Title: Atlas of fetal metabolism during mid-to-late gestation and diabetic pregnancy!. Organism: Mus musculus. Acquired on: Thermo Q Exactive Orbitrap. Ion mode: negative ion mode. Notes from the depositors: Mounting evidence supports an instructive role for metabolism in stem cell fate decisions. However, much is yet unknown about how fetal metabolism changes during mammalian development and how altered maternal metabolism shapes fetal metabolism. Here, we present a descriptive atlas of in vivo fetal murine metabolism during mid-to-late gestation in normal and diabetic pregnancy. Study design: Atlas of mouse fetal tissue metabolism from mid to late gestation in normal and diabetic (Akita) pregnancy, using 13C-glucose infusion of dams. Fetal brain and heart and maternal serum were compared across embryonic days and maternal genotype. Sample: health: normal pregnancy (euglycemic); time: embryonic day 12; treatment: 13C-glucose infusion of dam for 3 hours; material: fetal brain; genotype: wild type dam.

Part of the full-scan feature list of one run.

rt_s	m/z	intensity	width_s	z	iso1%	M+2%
354	139.005	3.5e4	42	-	-	-
354	154.047	3.2e4	19	-	-	-
354	305.009	2.9e4	16	-	-	-
354	222.042	2.9e4	19	-	-	-
354	481.150	2.9e4	19	-	-	-
354	343.061	2.8e4	36	-	-	-
354	117.064	2.5e4	29	-	-	-
354	208.933	2.5e4	26	-	-	-
354	170.992	2.4e4	35	-	-	-
354	127.997	2.2e4	29	-	-	-
354	172.045	2.1e4	23	-	-	-
354	429.149	1.9e4	42	-	-	-
354	230.984	1.7e4	92	-	-	-
354	86.023	1.6e4	127	-	-	-
354	138.021	1.5e4	13	-	-	-
357	170.995	2.3e5	42	1	8	-
357	354.030	2.0e5	19	1	13	-
357	252.107	1.4e5	25	-	-	-
357	166.016	1.1e5	22	-	-	-
357	242.039	8.4e4	19	-	-	-
357	114.042	7.6e4	22	-	-	-
357	277.085	7.3e4	22	-	-	-
357	114.069	6.7e4	13	-	-	-
357	413.134	6.4e4	19	-	-	-
357	372.091	5.9e4	19	-	-	-
357	272.060	5.5e4	26	-	-	-
357	114.050	5.5e4	29	-	-	-
357	235.952	5.0e4	36	-	-	-
357	405.102	4.9e4	13	-	-	-
357	114.058	4.9e4	25	-	-	-
357	236.003	4.4e4	32	-	-	-
357	473.118	3.6e4	13	-	-	-
357	406.900	3.2e4	19	-	-	-
357	336.058	3.0e4	22	-	-	-
357	317.110	2.9e4	16	-	-	-
357	354.081	2.7e4	16	-	-	-
357	114.018	2.6e4	117	-	-	-
357	115.051	2.3e4	32	-	-	-
357	411.087	2.1e4	29	-	-	-
357	180.073	1.7e4	16	-	-	-
357	369.109	1.2e4	16	-	-	-
361	334.989	1.6e5	19	-	-	-
361	316.979	9.1e4	19	-	-	-
361	229.046	9.0e4	19	-	-	-
361	182.954	8.5e4	88	-	-	-
361	114.040	7.6e4	16	-	-	-
361	282.083	6.9e4	22	-	-	-
361	167.011	6.6e4	19	-	-	-
361	114.051	5.0e4	19	-	-	-
361	182.996	3.9e4	22	-	-	-
361	218.021	3.9e4	22	-	-	-
361	162.039	3.7e4	32	-	-	-
361	594.207	3.6e4	13	-	-	-
361	399.094	3.6e4	16	-	-	-
361	348.085	3.3e4	22	-	-	-
361	223.071	2.6e4	19	-	-	-
361	333.010	2.6e4	13	-	-	-
361	163.038	2.2e4	22	-	-	-
361	273.099	2.1e4	22	-	-	-
361	283.077	2.0e4	29	-	-	-
361	308.011	1.9e4	16	-	-	-
361	94.976	1.4e4	82	-	-	-
364	211.038	1.0e5	25	-	-	-
364	135.010	8.6e4	13	-	-	-
364	338.002	7.1e4	16	-	-	-
364	159.076	6.3e4	22	-	-	-
364	114.087	5.1e4	28	-	-	-
364	252.064	4.3e4	22	-	-	-
364	547.204	4.1e4	25	-	-	-
364	369.096	3.9e4	19	-	-	-
364	205.070	3.0e4	22	-	-	-
364	137.985	2.9e4	51	-	-	-
364	184.952	2.6e4	26	-	-	-
364	178.053	2.1e4	16	-	-	-
364	114.049	2.0e4	26	-	-	-
364	229.070	1.6e4	26	-	-	-
364	183.101	1.1e4	22	-	-	-
367	341.169	1.9e5	19	1	18	-
367	159.039	7.7e4	19	-	-	-
367	363.152	6.3e4	16	-	-	-
367	183.029	5.7e4	80	-	-	-
367	339.190	4.9e4	19	-	-	-
367	182.979	2.9e4	67	-	-	-
367	184.988	2.7e4	70	-	-	-
367	166.032	2.4e4	35	-	-	-
367	130.013	2.1e4	25	-	-	-
367	174.076	2.1e4	48	-	-	-
367	238.049	2.0e4	16	-	-	-
367	160.948	1.7e4	47	-	-	-
367	203.091	1.6e4	16	-	-	-
370	362.101	1.5e5	22	1	17	-
370	236.076	1.4e5	22	-	-	-
370	220.081	1.3e5	22	1	17	-
370	245.113	1.2e5	19	-	-	-
370	206.029	1.0e5	98	-	-	-
370	96.976	7.7e4	309	-	-	-
370	355.050	5.2e4	35	-	-	-
370	356.064	4.8e4	12	-	-	-
370	175.071	3.8e4	22	-	-	-
370	193.034	3.6e4	22	-	-	-
370	141.065	3.5e4	25	-	-	-
370	142.997	3.2e4	31	-	-	-
370	160.060	3.2e4	22	-	-	-
370	325.039	2.8e4	41	-	-	-
370	290.067	2.5e4	19	-	-	-
370	155.992	2.5e4	22	-	-	-
370	199.107	2.3e4	12	-	-	-
370	216.086	2.0e4	64	-	-	-
370	361.123	2.0e4	28	-	-	-
370	94.982	1.5e4	35	-	-	-
373	120.065	2.4e5	19	-	-	-
373	327.157	9.8e4	22	-	-	-
373	225.036	6.8e4	19	-	-	-
373	294.086	5.9e4	25	-	-	-
373	184.966	4.6e4	44	-	-	-
373	135.005	4.5e4	35	-	-	-
373	263.092	3.7e4	15	-	-	-
373	224.997	3.4e4	19	-	-	-
373	160.023	2.5e4	121	-	-	-
373	101.034	2.3e4	15	-	-	-
373	97.025	2.0e4	15	-	-	-
373	347.056	2.0e4	12	-	-	-
373	182.929	1.9e4	15	-	-	-
373	161.055	1.6e4	12	-	-	-
376	295.082	2.1e5	29	1	12	-
376	99.043	1.8e5	22	-	-	-
376	73.028	1.7e5	25	-	-	-
376	264.088	1.6e5	15	-	-	-
376	262.128	1.5e5	19	-	-	-
376	141.015	1.3e5	22	-	-	-
376	309.044	1.2e5	22	-	-	-
376	203.102	1.1e5	19	-	-	-
376	160.096	1.0e5	22	-	-	-
376	134.985	9.9e4	32	-	-	-
376	185.005	9.2e4	22	-	-	-
376	83.012	6.3e4	25	-	-	-
376	178.107	6.0e4	19	-	-	-
376	381.222	5.1e4	15	-	-	-
376	544.305	5.1e4	15	-	-	-
376	204.086	4.8e4	25	-	-	-
376	542.326	3.9e4	12	-	-	-
376	206.101	3.9e4	19	-	-	-
376	544.216	2.8e4	12	-	-	-
376	304.100	2.7e4	19	-	-	-
376	334.196	2.5e4	12	-	-	-
376	227.102	2.4e4	98	-	-	-
376	195.073	2.2e4	12	-	-	-
376	344.131	2.1e4	12	-	-	-
376	193.106	2.0e4	238	-	-	-
376	163.001	1.8e4	19	-	-	-
376	365.191	1.7e4	12	-	-	-
376	139.036	1.7e4	12	-	-	-
379	135.023	1.9e5	29	-	-	-
379	135.069	1.5e5	22	-	-	-
379	345.102	1.4e5	16	-	-	-
379	135.032	1.1e5	32	-	-	-
379	135.042	1.1e5	19	-	-	-
379	173.080	1.0e5	22	-	-	-
379	135.038	8.9e4	19	-	-	-
379	182.987	8.5e4	57	-	-	-
379	135.049	7.3e4	25	-	-	-
379	135.035	7.0e4	29	-	-	-
379	157.010	6.5e4	16	-	-	-
379	326.071	6.2e4	28	-	-	-
379	356.118	5.4e4	22	-	-	-
379	190.013	3.9e4	22	-	-	-
379	135.036	3.7e4	35	-	-	-
379	259.042	3.7e4	16	-	-	-
379	184.952	2.2e4	44	-	-	-
379	222.060	2.2e4	16	-	-	-
379	144.101	1.7e4	13	-	-	-
379	390.095	1.6e4	13	-	-	-
379	228.203	1.4e4	19	-	-	-
379	230.985	1.3e4	16	-	-	-
379	269.247	1.3e4	13	-	-	-
382	197.020	2.3e5	22	-	-	-
382	293.047	2.1e5	16	-	-	-
382	372.113	1.4e5	22	1	20	-
382	296.133	1.3e5	19	-	-	-
382	116.033	1.1e5	31	-	-	-
382	315.091	8.5e4	22	-	-	-
382	307.046	5.6e4	19	-	-	-
382	353.087	4.6e4	22	-	-	-
382	219.010	2.4e4	13	-	-	-
382	164.953	2.0e4	213	-	-	-
382	122.023	1.6e4	48	-	-	-
386	323.077	1.0e5	19	1	13	-
386	309.061	6.6e4	19	-	-	-
386	142.915	6.3e4	19	-	-	-
386	140.917	5.8e4	19	-	-	-
386	313.021	5.6e4	19	-	-	-
386	346.116	5.1e4	19	-	-	-
386	292.066	4.8e4	48	-	-	-
386	299.060	4.7e4	16	-	-	-
389	135.012	2.2e5	22	-	-	-
389	146.080	2.2e5	19	-	-	-
389	308.993	1.7e5	22	-	-	-
389	192.987	1.5e5	19	-	-	-
389	135.047	1.4e5	28	-	-	-
389	134.987	1.1e5	19	-	-	-
389	316.979	1.0e5	29	-	-	-
389	419.088	4.7e4	16	-	-	-
389	205.036	4.0e4	16	-	-	-
389	96.964	3.5e4	13	-	-	-
389	359.046	3.3e4	19	-	-	-
389	194.094	3.0e4	13	-	-	-
389	301.076	2.8e4	16	-	-	-
389	303.000	2.3e4	13	-	-	-
389	293.067	2.1e4	16	-	-	-
389	357.065	1.9e4	35	-	-	-
392	272.942	2.4e5	32	-	-	-
392	270.944	2.3e5	32	-	-	-
392	174.039	1.9e5	32	-	-	-
392	239.002	1.8e5	28	-	-	-
392	80.915	1.3e5	29	-	-	-
392	78.917	1.3e5	32	-	-	-
392	216.952	1.1e5	19	-	-	-
392	214.954	9.7e4	16	-	-	-
392	96.978	8.8e4	26	-	-	-
392	282.118	7.0e4	22	-	-	-
392	254.032	5.9e4	16	-	-	-
392	335.040	5.9e4	22	-	-	-
392	200.055	5.6e4	25	-	-	-
392	159.541	5.6e4	22	-	-	-
392	238.005	5.1e4	31	-	-	-
392	307.065	4.5e4	22	-	-	-
392	230.070	4.4e4	13	-	-	-
392	333.993	4.2e4	22	-	-	-
392	134.863	4.1e4	36	-	-	-
392	194.984	4.0e4	13	-	-	-
392	318.000	4.0e4	22	-	-	-
392	258.981	3.5e4	16	-	-	-
392	411.080	3.2e4	16	-	-	-
392	315.983	3.1e4	19	-	-	-
392	256.058	3.1e4	16	-	-	-
392	211.082	2.1e4	16	-	-	-
392	252.053	2.1e4	28	-	-	-
392	269.960	1.9e4	19	-	-	-
392	288.991	1.7e4	16	-	-	-
395	305.043	2.0e5	26	1	13	-
395	92.926	1.9e5	22	-	-	-
395	94.923	1.5e5	22	-	-	-
395	193.814	1.5e5	13	-	-	-
395	136.890	1.5e5	13	-	-	-
395	330.917	1.2e5	16	-	-	-
395	257.817	1.1e5	16	-	-	-
395	255.821	1.1e5	16	-	-	-
395	164.834	1.0e5	16	-	-	-
395	179.840	8.9e4	13	-	-	-
395	196.063	8.4e4	26	-	-	-
395	177.843	8.1e4	22	-	-	-
395	304.014	7.9e4	22	-	-	-
395	139.983	7.2e4	26	-	-	-
395	132.866	7.1e4	51	-	-	-
395	196.038	6.3e4	26	-	-	-
395	130.955	5.7e4	16	-	-	-
395	332.914	5.1e4	13	-	-	-
395	316.002	4.8e4	16	-	-	-
395	135.893	4.8e4	32	-	-	-
395	218.939	4.7e4	26	-	-	-
395	273.100	4.2e4	19	-	-	-
395	221.051	3.9e4	26	-	-	-
395	314.904	3.9e4	26	-	-	-
395	298.022	3.9e4	28	-	-	-
395	260.979	3.6e4	16	-	-	-
395	220.936	3.2e4	16	-	-	-
395	74.960	3.1e4	22	-	-	-
395	245.005	2.6e4	32	-	-	-
395	203.054	2.5e4	16	-	-	-
399	252.882	1.0e5	26	-	-	-
399	312.906	9.1e4	19	-	-	-
399	306.011	6.3e4	22	-	-	-
399	342.072	4.8e4	16	-	-	-
399	317.107	4.7e4	19	-	-	-
399	152.882	4.4e4	16	-	-	-
399	170.831	4.3e4	32	-	-	-
399	150.885	4.2e4	19	-	-	-
399	96.993	4.0e4	26	-	-	-
399	168.834	3.3e4	29	-	-	-
399	180.989	2.8e4	29	-	-	-
399	98.954	2.8e4	19	-	-	-
399	348.085	2.7e4	16	-	-	-
399	269.013	2.6e4	19	-	-	-
399	417.177	2.5e4	16	-	-	-
399	347.101	2.3e4	12	-	-	-
399	96.972	2.3e4	13	-	-	-
399	361.973	2.0e4	12	-	-	-
399	96.983	1.9e4	214	-	-	-
399	363.969	1.8e4	12	-	-	-
402	346.005	1.7e5	22	-	-	-
402	254.880	1.1e5	22	-	-	-
402	325.093	1.1e5	22	-	-	-
402	301.988	1.1e5	16	-	-	-
402	326.063	1.0e5	19	-	-	-
402	260.996	9.6e4	16	-	-	-
402	214.995	9.2e4	29	-	-	-
402	280.102	9.2e4	19	-	-	-
402	332.073	8.6e4	19	-	-	-
402	294.992	8.2e4	41	-	-	-
402	250.092	7.8e4	19	-	-	-
402	262.994	7.6e4	19	-	-	-
402	209.932	7.5e4	26	-	-	-
402	96.957	7.2e4	26	-	-	-
402	242.042	6.4e4	19	-	-	-
402	572.077	4.9e4	19	-	-	-
402	357.949	4.9e4	13	-	-	-
402	183.027	4.8e4	98	-	-	-
402	345.009	4.6e4	16	-	-	-
402	96.965	4.6e4	19	-	-	-
402	390.979	3.4e4	19	-	-	-
402	216.992	3.4e4	32	-	-	-
402	358.124	3.3e4	35	-	-	-
402	285.044	3.3e4	13	-	-	-
402	372.968	3.3e4	32	-	-	-
402	132.065	2.9e4	32	-	-	-
402	172.828	2.9e4	29	-	-	-
402	296.024	2.4e4	13	-	-	-
402	420.107	2.1e4	13	-	-	-
405	144.005	1.7e5	26	-	-	-
405	133.050	1.4e5	252	-	-	-
405	228.026	1.4e5	16	-	-	-
405	286.910	1.3e5	26	-	-	-
405	290.087	1.2e5	19	-	-	-
405	263.087	1.0e5	23	-	-	-
405	176.055	8.8e4	23	-	-	-
405	423.983	8.1e4	23	-	-	-
405	223.067	8.1e4	19	-	-	-
405	453.119	7.6e4	16	-	-	-
405	271.976	7.3e4	13	-	-	-
405	262.073	7.2e4	16	-	-	-
405	273.974	7.1e4	13	-	-	-
405	418.110	6.9e4	19	-	-	-
405	230.023	5.2e4	16	-	-	-
405	364.983	4.5e4	22	-	-	-
405	321.047	4.4e4	23	-	-	-
405	225.064	4.2e4	16	-	-	-
405	187.090	3.6e4	19	-	-	-
405	211.930	3.2e4	26	-	-	-
405	179.018	3.2e4	32	-	-	-
405	185.011	3.2e4	16	-	-	-
405	174.011	3.0e4	35	-	-	-
405	251.095	2.7e4	13	-	-	-
405	139.005	1.8e4	23	-	-	-
408	176.008	2.3e5	16	-	-	-
408	170.995	1.8e5	32	-	-	-
408	189.086	1.4e5	19	-	-	-
408	195.019	1.1e5	22	-	-	-
408	193.012	1.1e5	13	-	-	-
408	132.028	7.0e4	23	-	-	-
408	118.035	6.7e4	19	-	-	-
408	216.049	6.6e4	23	-	-	-
408	178.005	6.4e4	16	-	-	-
408	288.907	6.2e4	26	-	-	-
408	339.072	6.0e4	23	-	-	-
408	247.039	5.8e4	29	-	-	-
408	384.076	4.4e4	13	-	-	-
408	195.038	4.3e4	16	-	-	-
408	244.022	4.2e4	29	-	-	-
408	318.010	4.1e4	13	-	-	-
408	274.176	4.0e4	19	-	-	-
408	216.028	4.0e4	16	-	-	-
408	201.015	3.8e4	29	-	-	-
408	212.927	2.2e4	19	-	-	-
412	391.107	1.6e5	16	-	-	-
412	377.000	1.5e5	19	-	-	-
412	292.015	1.3e5	16	-	-	-
412	395.010	1.2e5	19	-	-	-
412	385.113	1.1e5	19	-	-	-
412	322.093	1.1e5	19	-	-	-
412	369.014	9.4e4	16	-	-	-
412	74.023	8.7e4	23	-	-	-
412	72.007	7.3e4	23	-	-	-
412	300.128	6.1e4	16	-	-	-
412	116.927	5.7e4	50	-	-	-
412	319.002	5.4e4	13	-	-	-
412	182.021	5.0e4	19	-	-	-
412	300.000	5.0e4	13	-	-	-
412	201.069	4.8e4	19	-	-	-
412	376.003	4.2e4	13	-	-	-
412	320.999	4.0e4	16	-	-	-
412	384.117	3.8e4	19	-	-	-
412	158.042	3.5e4	16	-	-	-
412	232.923	3.4e4	26	-	-	-
412	394.014	2.9e4	13	-	-	-
412	264.014	2.7e4	16	-	-	-
412	210.032	2.2e4	26	-	-	-
415	181.964	2.0e5	10	-	-	-
415	435.133	1.8e5	13	1	22	-
415	239.076	1.7e5	22	-	-	-
415	381.070	1.4e5	26	-	-	-
415	310.076	1.3e5	19	-	-	-
415	195.078	1.2e5	16	-	-	-
415	399.092	1.2e5	16	-	-	-
415	195.042	8.2e4	13	-	-	-
415	256.048	6.8e4	38	-	-	-
415	194.904	6.8e4	19	-	-	-
415	118.063	6.3e4	19	-	-	-
415	358.133	5.7e4	13	-	-	-
415	413.132	5.6e4	13	-	-	-
415	376.064	5.6e4	16	-	-	-
